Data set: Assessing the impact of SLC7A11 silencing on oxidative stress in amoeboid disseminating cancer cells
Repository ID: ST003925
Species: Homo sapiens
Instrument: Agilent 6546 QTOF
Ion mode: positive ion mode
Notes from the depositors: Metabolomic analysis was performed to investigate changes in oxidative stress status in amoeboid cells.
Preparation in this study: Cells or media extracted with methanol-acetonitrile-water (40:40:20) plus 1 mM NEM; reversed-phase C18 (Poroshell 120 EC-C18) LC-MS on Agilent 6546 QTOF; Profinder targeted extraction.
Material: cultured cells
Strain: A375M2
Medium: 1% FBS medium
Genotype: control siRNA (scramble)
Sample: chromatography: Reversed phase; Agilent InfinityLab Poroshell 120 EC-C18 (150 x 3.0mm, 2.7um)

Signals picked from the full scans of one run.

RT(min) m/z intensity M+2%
3.87 353.977 5.4e3 -
3.89 166.062 6.4e3 -
3.89 375.960 5.8e3 -
3.96 112.112 2.0e4 -
3.96 922.006 1.6e4 -
3.96 162.950 4.6e3 -
3.97 328.269 2.0e4 -
3.97 203.222 8.4e3 -
3.99 456.826 1.2e4 -
3.99 654.769 5.7e3 -
4.02 129.138 2.1e4 -
4.04 676.752 4.6e3 -
4.04 118.927 4.5e3 -
4.11 218.889 1.1e4 -
4.11 298.869 8.2e3 -
4.11 304.886 5.3e3 -
4.12 121.050 9.4e3 -
4.14 258.881 1.3e4 -
4.16 959.961 5.6e3 -
4.17 102.925 1.5e4 -
4.17 278.905 5.2e3 -
4.17 282.892 5.0e3 -
4.19 398.874 7.9e3 -
4.19 588.827 6.3e3 -
4.19 302.891 5.3e3 -
4.24 450.811 7.1e3 -
4.26 246.934 1.1e4 -
4.27 372.871 9.9e3 -
4.27 196.916 8.3e3 -
4.27 654.774 6.0e3 -
4.29 418.878 9.9e3 -
4.29 350.892 4.5e3 -
4.31 390.896 4.8e3 -
4.32 138.974 8.5e3 -
4.32 128.985 5.6e3 -
4.34 118.086 2.0e4 -
4.34 411.946 1.6e4 -
4.34 170.012 1.5e4 -
4.34 368.875 1.3e4 -
4.34 242.000 1.1e4 -
